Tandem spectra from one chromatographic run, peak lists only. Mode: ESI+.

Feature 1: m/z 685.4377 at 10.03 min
{"peaks": [[407.2960, 1], [685.4376, 100]]}

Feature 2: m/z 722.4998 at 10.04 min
{"peaks": [[663.4575, 11], [664.4633, 5], [685.4373, 100], [686.4424, 22]]}

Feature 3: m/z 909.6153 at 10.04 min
{"peaks": [[108.0585, 3], [124.0623, 52], [125.0636, 7], [175.9462, 5], [179.0081, 5], [193.0700, 5], [209.0656, 4], [223.0695, 4], [230.1243, 4], [231.0444, 4], [245.0523, 7], [245.0809, 8], [247.1517, 100], [248.1566, 12], [251.1104, 3], [262.1289, 4], [265.0860, 4], [277.0917, 3], [279.1074, 3], [279.1475, 4], [325.2411, 4], [345.2312, 4], [365.1826, 3], [395.0610, 4], [403.3040, 3], [554.2866, 5], [610.3633, 3], [641.4323, 5], [685.4497, 8], [720.2738, 4], [720.6101, 3], [738.5574, 4], [819.9573, 3], [823.7427, 4], [907.4653, 5], [909.6216, 5]]}

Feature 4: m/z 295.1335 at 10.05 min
{"peaks": [[83.0526, 10], [90.9467, 13], [123.0140, 79], [123.0542, 22], [124.0191, 16], [138.0356, 11], [142.0733, 9], [158.9457, 15], [177.0695, 48], [179.0509, 26], [181.0648, 21], [195.0828, 17], [195.1059, 10], [196.1183, 12], [196.2316, 9], [202.0318, 13], [207.0798, 13], [208.0932, 9], [225.1153, 18], [226.9908, 16], [229.9474, 15], [231.1534, 10], [233.1072, 9], [235.0695, 9], [235.1135, 23], [236.1083, 10], [237.0908, 100], [237.2451, 10], [254.2752, 11], [262.0956, 11], [265.0129, 10], [272.9663, 15], [277.0966, 18], [293.1202, 43], [293.1613, 45], [293.1943, 32]]}

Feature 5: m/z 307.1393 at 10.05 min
{"peaks": [[80.9174, 4], [83.0197, 5], [97.0723, 5], [111.0927, 5], [137.0706, 6], [149.1099, 6], [158.9460, 8], [175.9777, 6], [187.0489, 6], [190.0584, 3], [193.0462, 4], [203.0872, 5], [205.0628, 6], [205.1026, 10], [206.0968, 5], [207.1044, 5], [208.1305, 6], [213.1112, 3], [217.0746, 5], [243.1270, 6], [245.1029, 6], [247.0776, 6], [247.1184, 9], [249.0963, 10], [261.1329, 10], [263.1409, 5], [291.1111, 3], [305.1445, 100], [305.1995, 18], [305.2464, 6], [305.2874, 6], [307.1408, 70]]}

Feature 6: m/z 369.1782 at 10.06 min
{"peaks": [[113.0421, 4], [123.0163, 7], [132.9597, 4], [137.0333, 7], [138.0800, 3], [139.0475, 4], [163.0488, 7], [166.0648, 3], [171.9964, 3], [179.0452, 4], [179.0823, 4], [195.9794, 4], [197.0578, 13], [209.0568, 5], [223.0818, 5], [224.0533, 5], [237.0912, 8], [239.0709, 8], [251.1107, 4], [255.1046, 4], [265.1170, 3], [287.0775, 4], [288.1505, 4], [293.1106, 5], [298.0521, 3], [308.1470, 4], [309.1130, 8], [309.1508, 3], [311.1348, 4], [322.1611, 4], [351.1291, 4], [367.1272, 7], [367.1638, 29], [367.2480, 4], [367.3218, 3], [369.1796, 100]]}

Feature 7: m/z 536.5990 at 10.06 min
{"peaks": [[83.0517, 11], [121.0374, 12], [123.0148, 20], [137.0309, 18], [158.0898, 10], [166.0356, 10], [173.0776, 9], [177.0695, 9], [193.0625, 21], [195.0848, 19], [237.1267, 10], [249.1287, 10], [261.1600, 10], [269.1407, 9], [277.0634, 14], [277.7936, 10], [281.1071, 15], [284.3225, 24], [295.1340, 10], [323.2076, 10], [333.2187, 8], [361.9888, 8], [362.7793, 10], [363.2764, 12], [378.3293, 11], [381.1789, 9], [409.1777, 9], [415.3061, 10], [426.2135, 12], [445.1430, 11], [449.2924, 10], [533.2663, 10], [533.4580, 16], [534.2463, 9], [534.3443, 16], [534.5945, 100]]}

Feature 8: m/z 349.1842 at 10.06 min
{"peaks": [[93.0424, 43], [172.9753, 31], [175.0087, 31], [181.0625, 48], [192.0543, 28], [193.0666, 25], [197.0762, 26], [205.1096, 39], [207.1147, 30], [208.0766, 22], [211.0822, 22], [219.0773, 28], [221.0678, 35], [235.1126, 20], [237.0947, 79], [238.9967, 22], [248.1376, 28], [261.1298, 31], [268.0570, 23], [276.2538, 26], [277.1118, 27], [278.0872, 30], [283.0750, 19], [283.1404, 31], [289.1275, 56], [291.1524, 37], [292.1234, 31], [292.3088, 20], [308.9363, 39], [331.1674, 36], [332.1393, 24], [333.2042, 33], [347.0374, 26], [347.1562, 96], [347.2119, 52], [347.2439, 100]]}

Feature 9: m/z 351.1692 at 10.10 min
{"peaks": [[77.0070, 9], [121.0333, 10], [123.0168, 20], [123.0613, 7], [134.0343, 7], [135.0612, 7], [153.0323, 7], [155.0441, 6], [156.9269, 8], [157.0635, 9], [165.0293, 7], [205.1035, 7], [211.0754, 6], [216.9108, 11], [217.0280, 7], [221.0694, 7], [234.1079, 6], [239.1047, 12], [253.0901, 7], [263.1814, 9], [277.1234, 9], [277.1682, 8], [277.2247, 8], [291.1007, 17], [291.1440, 15], [293.1266, 10], [294.1156, 10], [295.0947, 6], [295.1360, 15], [304.2328, 6], [306.1284, 6], [309.0786, 7], [349.1699, 83], [349.2265, 19], [349.2582, 21], [351.1676, 100]]}

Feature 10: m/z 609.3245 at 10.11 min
{"peaks": [[122.0463, 15], [123.0151, 22], [139.0460, 16], [165.0263, 23], [181.0625, 36], [197.0576, 22], [203.0817, 12], [219.0394, 13], [221.0968, 14], [239.0732, 16], [243.0728, 13], [247.1186, 16], [282.2727, 18], [283.1192, 14], [289.1277, 14], [307.8591, 14], [313.1507, 25], [323.1748, 13], [325.1472, 19], [339.2061, 14], [366.1528, 15], [367.2233, 14], [368.1790, 14], [368.2081, 13], [375.2589, 13], [385.1811, 21], [409.1856, 13], [411.1551, 14], [544.1872, 13], [549.3400, 13], [567.0324, 17], [606.4212, 18], [606.5938, 29], [607.3233, 100], [607.3621, 49], [607.4097, 28]]}

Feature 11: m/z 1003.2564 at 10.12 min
{"peaks": [[124.0622, 11], [149.1097, 12], [208.0130, 20], [266.9862, 50], [267.9914, 11], [282.0349, 32], [283.0983, 11], [284.9973, 19], [297.0774, 15], [299.0374, 14], [327.9795, 12], [342.0088, 13], [346.9577, 13], [355.0601, 40], [356.0609, 33], [357.0615, 33], [360.0195, 14], [361.0267, 13], [371.0907, 42], [373.0702, 16], [430.0872, 30], [431.0763, 33], [443.1639, 11], [446.1122, 16], [447.1104, 13], [506.1057, 14], [535.1687, 12], [609.4465, 11], [965.2444, 18], [978.9066, 11], [987.6802, 14], [999.7895, 13], [1001.2158, 16], [1001.3126, 16], [1001.5519, 12], [1003.2453, 100]]}

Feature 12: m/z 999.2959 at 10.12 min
{"peaks": [[175.0072, 11], [207.0159, 22], [215.0128, 11], [221.0693, 11], [223.0413, 38], [224.0517, 13], [250.9618, 10], [266.9859, 71], [267.9812, 10], [281.0407, 28], [282.0372, 17], [283.0338, 16], [299.0434, 34], [300.0517, 17], [324.9716, 10], [326.9512, 10], [329.1426, 11], [334.1537, 10], [337.0841, 10], [355.0597, 100], [356.0560, 34], [357.0545, 31], [371.0891, 61], [373.0934, 12], [375.0918, 11], [387.2009, 10], [415.0298, 11], [429.0823, 41], [445.1099, 27], [446.1133, 15], [503.1135, 16], [560.3124, 10], [910.8123, 12], [964.2397, 12], [966.2474, 10], [999.2947, 21]]}

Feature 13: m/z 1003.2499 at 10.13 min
{"peaks": [[209.0613, 8], [225.0340, 12], [266.9895, 6], [267.9835, 8], [269.9822, 7], [281.0368, 12], [284.9980, 9], [297.0793, 5], [299.0532, 11], [341.0109, 10], [342.9998, 6], [355.0555, 12], [356.0507, 12], [357.0638, 11], [359.0217, 10], [371.0950, 53], [372.0878, 15], [373.0887, 12], [429.0804, 8], [430.0811, 10], [445.1092, 17], [446.1212, 12], [447.1140, 11], [503.0923, 5], [504.1114, 7], [505.0855, 5], [522.1498, 6], [652.1746, 6], [799.1006, 5], [965.2767, 5], [999.2911, 6], [1000.3030, 12], [1000.9143, 6], [1001.3080, 9], [1001.6370, 5], [1003.2500, 100]]}

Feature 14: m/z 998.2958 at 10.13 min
{"peaks": [[207.0101, 12], [222.0695, 13], [223.0473, 36], [225.0231, 21], [265.0049, 11], [266.9814, 41], [267.9809, 13], [269.9829, 16], [281.0356, 43], [284.9922, 18], [296.0988, 11], [298.0850, 13], [299.0526, 30], [300.0506, 24], [307.0910, 11], [315.0824, 11], [341.0106, 22], [343.0095, 11], [344.0019, 10], [355.0623, 100], [356.0583, 36], [357.0639, 19], [359.0195, 32], [361.0229, 11], [362.1964, 10], [363.1388, 10], [371.0987, 40], [372.1002, 34], [372.8389, 10], [389.1093, 14], [429.0808, 37], [445.1112, 18], [503.1011, 15], [504.1011, 11], [965.2492, 13], [995.8978, 11]]}

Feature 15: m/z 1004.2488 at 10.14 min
{"peaks": [[122.0702, 6], [192.1304, 5], [226.0331, 7], [229.0407, 5], [281.0384, 8], [285.9956, 9], [341.0032, 6], [342.9907, 5], [355.0567, 8], [356.0592, 7], [358.0572, 7], [359.0261, 7], [359.0538, 5], [371.0938, 18], [372.0886, 15], [374.0939, 7], [375.0894, 7], [429.0865, 5], [431.0749, 6], [445.1312, 5], [447.1168, 6], [448.1007, 6], [482.3705, 5], [506.1047, 10], [527.2341, 5], [533.3862, 5], [566.3878, 6], [571.2653, 7], [575.4232, 5], [579.1118, 5], [641.6093, 5], [654.4252, 5], [813.6627, 5], [913.7535, 5], [1000.8705, 5], [1004.2458, 100]]}

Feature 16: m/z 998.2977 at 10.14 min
{"peaks": [[208.9959, 13], [221.0778, 20], [223.0459, 32], [250.9531, 13], [265.0080, 13], [266.9890, 57], [281.0400, 38], [284.9987, 28], [299.0476, 20], [300.0509, 16], [325.9733, 19], [335.1756, 18], [341.0090, 43], [355.0553, 69], [356.0608, 32], [357.0645, 38], [358.9890, 12], [360.0237, 21], [365.1057, 15], [371.0907, 100], [372.0996, 17], [373.0872, 19], [409.2269, 14], [429.0789, 62], [445.1113, 26], [446.1132, 38], [447.1146, 16], [500.2523, 12], [503.0987, 16], [505.0917, 13], [567.2643, 17], [692.3936, 15], [963.2523, 27], [965.2662, 20], [995.8912, 16], [998.2982, 14]]}

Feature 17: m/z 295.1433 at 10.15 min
{"peaks": [[83.0479, 4], [85.0700, 4], [90.9489, 11], [95.0562, 5], [123.0135, 6], [123.0539, 2], [127.0093, 4], [137.0324, 3], [138.0424, 4], [139.0078, 5], [151.1260, 3], [158.9368, 12], [171.1010, 4], [179.0420, 7], [179.0831, 8], [181.0646, 9], [186.1062, 2], [193.0630, 5], [195.0790, 11], [207.0872, 8], [211.9402, 4], [223.0787, 3], [227.9383, 5], [235.1170, 9], [236.0708, 4], [237.0983, 21], [238.1001, 5], [248.1499, 5], [251.1103, 4], [253.1077, 3], [254.2642, 3], [275.1057, 4], [293.1632, 9], [295.1392, 100]]}

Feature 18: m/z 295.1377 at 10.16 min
{"peaks": [[85.0683, 7], [90.9455, 25], [95.0188, 5], [111.0891, 4], [123.0156, 23], [124.0162, 8], [135.0991, 7], [153.0351, 9], [158.9413, 18], [163.0112, 7], [175.0100, 5], [177.0680, 7], [179.0473, 33], [179.0884, 10], [181.0658, 21], [183.0434, 5], [195.0769, 8], [201.1056, 5], [215.1303, 9], [221.0891, 8], [224.0834, 9], [226.9359, 8], [237.0960, 63], [238.0972, 8], [239.0963, 6], [252.2194, 6], [254.2737, 5], [256.0162, 9], [264.1460, 6], [278.9820, 8], [293.1259, 21], [293.1626, 5], [295.1378, 100]]}

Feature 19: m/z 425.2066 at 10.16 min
{"peaks": [[123.0145, 29], [135.0569, 15], [137.0358, 11], [141.0660, 7], [149.0368, 7], [166.0255, 11], [177.0654, 13], [179.0872, 12], [195.0799, 21], [209.0845, 9], [227.0721, 8], [229.0610, 15], [237.0969, 21], [243.1040, 8], [247.1593, 10], [251.0738, 13], [251.1560, 7], [254.1918, 9], [264.1217, 9], [271.1012, 7], [277.1268, 18], [279.1493, 14], [283.1015, 8], [295.1375, 9], [309.1562, 11], [310.1249, 7], [351.1730, 8], [369.1840, 7], [379.2429, 11], [381.1634, 8], [385.0675, 8], [386.9393, 9], [391.1978, 12], [423.1938, 56], [423.2256, 48], [425.2117, 100]]}

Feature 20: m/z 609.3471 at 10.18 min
{"peaks": [[121.0358, 2], [123.0146, 3], [124.0220, 2], [137.0306, 2], [193.0995, 2], [218.1110, 2], [219.0872, 2], [242.0963, 2], [251.1126, 2], [265.0058, 2], [265.0855, 2], [265.1309, 3], [267.1016, 2], [269.0848, 2], [296.1612, 2], [313.1503, 2], [328.1701, 2], [336.1726, 2], [351.1259, 2], [393.2954, 2], [403.2269, 2], [433.2433, 2], [453.1050, 2], [476.3507, 2], [477.2181, 2], [491.2066, 2], [496.9696, 2], [547.4078, 2], [566.3026, 2], [582.3113, 2], [605.2443, 2], [606.4025, 3], [606.4836, 2], [607.3203, 11], [607.4912, 2], [609.3392, 100]]}

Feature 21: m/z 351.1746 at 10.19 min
{"peaks": [[80.9183, 7], [102.9870, 7], [121.0337, 6], [123.0176, 33], [124.9953, 14], [133.9483, 7], [135.0561, 8], [165.0309, 8], [182.9838, 8], [192.0988, 7], [208.1237, 7], [209.9938, 6], [216.9125, 10], [217.0505, 7], [223.0837, 9], [234.1051, 6], [235.0848, 8], [235.1139, 13], [249.0946, 7], [251.1073, 10], [263.1066, 6], [263.1678, 9], [275.2591, 7], [279.1082, 9], [283.1001, 6], [289.1281, 8], [291.1428, 21], [293.1254, 19], [313.2036, 7], [331.1858, 6], [332.1801, 7], [333.1421, 7], [336.3183, 6], [349.1746, 82], [349.2581, 10], [351.1728, 100]]}

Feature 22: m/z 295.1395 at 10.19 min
{"peaks": [[90.9452, 11], [123.0155, 6], [123.0518, 5], [124.9962, 5], [136.0303, 4], [137.0358, 3], [155.0811, 3], [158.9408, 3], [163.0544, 2], [176.0463, 2], [177.0694, 5], [179.0517, 7], [179.0780, 3], [181.0629, 4], [193.0864, 3], [195.0795, 6], [196.0843, 6], [199.1770, 3], [205.1460, 3], [212.8168, 3], [221.0980, 3], [223.0683, 5], [226.9671, 3], [235.0779, 3], [235.1185, 6], [237.0585, 3], [237.0960, 19], [238.0946, 3], [248.1447, 4], [258.1773, 3], [263.1089, 4], [278.1254, 3], [293.1238, 12], [293.1655, 23], [293.2370, 7], [295.1402, 100]]}

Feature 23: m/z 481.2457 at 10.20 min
{"peaks": [[109.0377, 19], [121.0349, 14], [179.0854, 14], [181.0652, 15], [186.0699, 12], [192.0488, 9], [195.0425, 9], [195.0811, 21], [197.0660, 19], [199.0801, 10], [205.0669, 15], [209.0594, 14], [239.0751, 14], [248.1144, 10], [251.1137, 20], [253.1273, 15], [265.0895, 15], [275.1131, 14], [277.1306, 12], [279.1374, 16], [281.0854, 11], [291.1340, 10], [293.1259, 13], [296.1414, 9], [309.1271, 9], [331.1304, 9], [349.1508, 14], [351.1520, 16], [392.2592, 9], [407.2163, 11], [423.2266, 11], [479.2192, 20], [479.2691, 29], [479.3163, 10], [479.3773, 16], [481.2449, 100]]}

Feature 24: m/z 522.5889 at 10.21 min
{"peaks": [[117.0890, 2], [121.0342, 2], [123.0157, 4], [161.0735, 2], [177.0672, 2], [178.0729, 2], [180.0551, 2], [197.0782, 2], [221.0580, 2], [237.1015, 2], [239.1128, 2], [249.0918, 2], [250.1099, 3], [251.1076, 3], [255.1578, 4], [261.1316, 4], [268.1255, 2], [270.3011, 3], [279.1118, 3], [279.1458, 2], [281.1197, 3], [291.1089, 2], [295.1327, 3], [298.3337, 4], [312.1338, 2], [365.1887, 2], [373.3108, 2], [393.2036, 2], [401.7853, 2], [405.1895, 2], [455.2157, 4], [483.2555, 2], [491.4328, 2], [503.2877, 2], [519.3533, 3], [522.5947, 100]]}

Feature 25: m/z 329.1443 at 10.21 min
{"peaks": [[79.9851, 8], [95.0167, 10], [124.9928, 7], [134.9760, 7], [136.0225, 8], [137.0189, 8], [137.0382, 16], [137.0732, 6], [164.0589, 10], [165.0657, 8], [167.0907, 9], [181.0667, 8], [181.9665, 10], [183.0432, 15], [191.0104, 5], [193.0633, 6], [211.0782, 10], [212.1051, 9], [228.1199, 7], [253.0898, 12], [253.1981, 7], [255.0999, 20], [270.1280, 7], [284.0417, 8], [290.9682, 7], [292.2013, 7], [297.1177, 6], [299.1042, 8], [310.3021, 5], [326.3382, 7], [327.0948, 14], [327.1330, 19], [327.1726, 23], [327.2711, 11], [327.3598, 6], [329.1485, 100]]}

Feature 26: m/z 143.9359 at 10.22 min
{"peaks": [[103.9271, 14], [121.9402, 100], [131.9369, 72]]}

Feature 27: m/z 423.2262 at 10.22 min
{"peaks": [[93.0012, 20], [113.0311, 19], [115.0487, 22], [123.0181, 35], [133.0337, 18], [136.0669, 20], [137.0346, 37], [163.0498, 26], [167.0860, 19], [177.0636, 61], [181.0618, 33], [191.0876, 19], [193.0678, 18], [195.0789, 45], [205.0629, 22], [220.9306, 18], [221.0624, 19], [223.0467, 27], [235.1176, 36], [237.0949, 21], [249.0990, 20], [251.1080, 38], [255.0784, 20], [283.1105, 23], [293.1241, 45], [295.1341, 22], [351.1674, 34], [363.1631, 54], [363.2040, 28], [365.1849, 34], [365.2620, 37], [421.1740, 53], [421.2124, 66], [421.2613, 30], [421.3065, 26], [423.2254, 100]]}

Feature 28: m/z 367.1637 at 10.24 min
{"peaks": [[123.0151, 49], [124.9960, 11], [132.9655, 12], [137.0327, 8], [146.0238, 13], [147.0518, 10], [167.0457, 13], [171.0178, 11], [179.0466, 16], [181.0709, 17], [183.0416, 11], [185.0347, 10], [195.0779, 9], [197.0601, 11], [219.1174, 8], [223.0799, 15], [225.0901, 11], [235.0715, 10], [237.0960, 37], [237.1586, 16], [251.1081, 8], [259.1177, 12], [264.0837, 8], [264.1820, 9], [279.1531, 18], [293.1271, 11], [294.1638, 11], [295.1505, 10], [305.2061, 10], [307.1408, 24], [312.1374, 9], [324.9509, 8], [365.1317, 22], [365.1863, 50], [365.2303, 15], [367.1653, 100]]}

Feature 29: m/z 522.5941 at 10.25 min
{"peaks": [[82.9784, 2], [102.9850, 3], [115.1027, 2], [118.9512, 2], [137.0343, 2], [183.0428, 2], [197.0552, 2], [205.0656, 3], [209.0631, 2], [249.1365, 2], [251.1042, 2], [254.2711, 2], [255.1066, 3], [268.2939, 2], [270.3025, 3], [271.3077, 3], [272.1483, 2], [279.1117, 2], [279.1447, 2], [293.0810, 3], [293.1219, 4], [294.1208, 2], [298.3346, 4], [299.3555, 2], [311.1480, 2], [316.1606, 2], [335.0976, 2], [353.3586, 2], [358.1921, 2], [361.1953, 2], [365.1810, 2], [402.1707, 2], [435.2666, 2], [441.8045, 2], [519.3325, 3], [522.5948, 100]]}

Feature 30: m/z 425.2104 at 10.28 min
{"peaks": [[121.0360, 6], [123.0172, 22], [142.0374, 7], [163.0569, 7], [179.0465, 12], [181.0678, 9], [183.0421, 12], [191.0775, 7], [195.0779, 9], [197.0602, 7], [209.0591, 11], [219.1165, 6], [223.0761, 9], [225.1236, 7], [226.9313, 8], [231.0376, 7], [233.0949, 6], [237.0941, 15], [238.0975, 10], [251.1093, 15], [253.1243, 16], [283.0664, 6], [289.1283, 6], [289.1685, 7], [291.1480, 9], [295.1348, 6], [297.1163, 6], [325.1853, 6], [333.1513, 6], [338.1479, 8], [363.2025, 8], [419.2147, 8], [422.2878, 7], [423.1942, 49], [423.2714, 15], [425.2098, 100]]}

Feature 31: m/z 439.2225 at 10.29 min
{"peaks": [[111.0511, 9], [113.1114, 10], [137.0350, 9], [139.0906, 9], [163.1275, 13], [165.0280, 10], [177.0688, 15], [179.0842, 21], [181.0624, 28], [194.0845, 10], [209.0633, 15], [216.9013, 14], [235.1172, 14], [237.0915, 20], [251.1078, 16], [253.0836, 9], [253.1279, 9], [265.0884, 16], [267.1008, 22], [272.9582, 10], [283.1003, 10], [293.1618, 12], [295.1440, 15], [305.1238, 12], [309.1198, 11], [313.1590, 10], [337.1385, 13], [346.1601, 10], [348.2458, 12], [353.0287, 10], [367.2021, 9], [373.1608, 9], [381.1540, 9], [437.2224, 91], [437.2882, 17], [439.2282, 100]]}

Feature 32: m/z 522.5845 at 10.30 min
{"peaks": [[109.0704, 41], [116.0726, 28], [121.0009, 28], [123.0149, 100], [158.0828, 26], [163.0506, 65], [170.0342, 28], [190.0859, 35], [193.1340, 28], [205.0635, 54], [207.0815, 31], [233.0958, 26], [234.0094, 28], [237.1300, 28], [251.1090, 43], [259.1724, 27], [261.1204, 30], [263.1497, 33], [270.3008, 53], [278.7954, 36], [291.1452, 40], [299.3437, 28], [321.1497, 27], [333.1908, 43], [336.1748, 31], [343.1628, 28], [349.1710, 33], [349.2162, 31], [395.1506, 26], [405.2064, 33], [417.0150, 26], [422.2166, 26], [447.3525, 31], [463.3421, 31], [508.4183, 26], [520.3503, 37]]}

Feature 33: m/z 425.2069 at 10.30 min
{"peaks": [[90.9446, 14], [113.0355, 17], [123.0148, 12], [137.0362, 21], [138.0410, 12], [165.0325, 12], [179.0833, 18], [193.0662, 41], [194.0723, 16], [196.0838, 12], [197.0562, 34], [208.0504, 13], [223.0857, 17], [237.0901, 16], [238.1008, 12], [245.0363, 12], [251.0791, 13], [251.1151, 23], [253.0894, 11], [256.1291, 13], [261.0717, 13], [279.1032, 12], [291.1115, 13], [293.1489, 13], [296.1480, 16], [305.1228, 14], [313.2027, 12], [352.1599, 13], [353.1474, 14], [363.2108, 19], [369.2228, 16], [423.1140, 15], [423.1922, 89], [423.2284, 48], [423.2695, 16], [425.2077, 100]]}

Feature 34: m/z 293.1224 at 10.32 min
{"peaks": [[90.9449, 10], [102.9840, 10], [123.0919, 5], [140.0613, 10], [151.0151, 8], [156.9671, 7], [158.9430, 16], [177.0668, 7], [179.0501, 6], [185.9783, 10], [195.0865, 5], [197.0255, 10], [205.1353, 8], [207.0822, 19], [219.7693, 9], [230.0663, 7], [235.1218, 21], [237.0911, 9], [252.9525, 6], [275.1058, 10], [290.9926, 7], [291.1029, 8], [291.1389, 17], [291.2169, 15], [293.1242, 100]]}

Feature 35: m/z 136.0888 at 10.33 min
{"peaks": [[108.0508, 3], [121.0633, 11], [122.0631, 3], [136.0869, 100]]}

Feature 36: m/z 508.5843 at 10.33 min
{"peaks": [[90.9435, 1], [115.0467, 2], [122.0725, 2], [123.0146, 4], [123.0534, 1], [124.0637, 4], [128.0807, 2], [179.0825, 1], [181.0662, 3], [193.1023, 2], [195.0660, 1], [195.1535, 1], [196.0502, 1], [207.0949, 2], [213.0952, 2], [237.0968, 2], [249.0918, 2], [256.2543, 2], [280.0760, 2], [281.1160, 3], [283.2457, 2], [284.2775, 2], [309.1205, 2], [321.1551, 1], [349.1522, 2], [358.1902, 2], [368.1813, 2], [369.0982, 2], [379.1620, 2], [379.2837, 2], [391.0613, 2], [391.1929, 2], [393.2691, 2], [451.1273, 2], [461.3133, 2], [508.5784, 100]]}

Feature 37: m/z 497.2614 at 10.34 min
{"peaks": [[90.9433, 13], [93.0036, 16], [98.0356, 15], [108.0264, 14], [118.9926, 16], [132.9607, 23], [137.0346, 16], [175.1095, 16], [177.0695, 22], [178.9524, 18], [183.0414, 13], [185.0569, 14], [191.0454, 16], [193.0600, 26], [195.0786, 17], [218.0984, 14], [221.0621, 30], [237.0943, 37], [251.1092, 24], [253.0933, 42], [263.1817, 13], [267.1305, 14], [269.1214, 14], [275.1490, 21], [277.1255, 16], [295.1281, 22], [296.1433, 16], [323.1335, 18], [340.0896, 18], [357.1499, 13], [439.1829, 19], [494.5688, 82], [495.2442, 100], [495.2849, 32], [495.3208, 23], [497.2668, 88]]}

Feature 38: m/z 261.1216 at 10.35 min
{"peaks": [[80.9136, 70], [113.0317, 93], [132.9634, 100], [176.0578, 59], [177.1405, 63], [190.1063, 76], [193.0782, 59], [203.0801, 61], [203.1229, 72], [219.1200, 89], [220.1144, 67], [232.2377, 63], [245.0522, 76], [245.1823, 74]]}

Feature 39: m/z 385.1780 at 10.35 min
{"peaks": [[80.9196, 14], [123.0160, 29], [134.9814, 10], [135.0497, 11], [138.0419, 9], [139.0899, 13], [165.0287, 9], [167.0554, 9], [169.0245, 12], [179.0825, 15], [181.0645, 9], [183.0411, 15], [197.0597, 27], [209.0647, 8], [211.0723, 9], [215.9782, 8], [219.1232, 10], [222.1091, 9], [235.0784, 12], [237.0938, 10], [239.0757, 8], [242.0962, 8], [243.0934, 16], [252.1219, 9], [253.1290, 16], [255.0998, 9], [258.1013, 8], [269.1206, 15], [270.1898, 9], [311.1350, 14], [317.1161, 9], [369.2581, 11], [383.1649, 56], [383.2639, 38], [383.3938, 9], [385.1744, 100]]}

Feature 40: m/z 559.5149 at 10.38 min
{"peaks": [[137.0290, 6], [163.0582, 6], [167.0458, 5], [181.0603, 6], [197.0580, 6], [209.0605, 7], [211.0804, 11], [212.0822, 6], [234.0092, 8], [242.0593, 5], [251.1122, 5], [253.0856, 6], [255.1129, 5], [267.1141, 6], [270.1214, 5], [311.1396, 5], [312.3146, 5], [333.9734, 5], [339.1627, 5], [351.1628, 5], [353.1826, 6], [360.9750, 5], [364.1702, 5], [367.1959, 9], [414.3246, 6], [428.2408, 5], [443.2166, 5], [495.0059, 7], [501.3658, 5], [501.4119, 7], [516.2860, 6], [523.2167, 6], [557.2893, 23], [557.5068, 9], [557.5766, 8], [559.5179, 100]]}

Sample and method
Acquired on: maXis
Run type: blank
Title: 20200205 FecalKit LCMS Evaluation
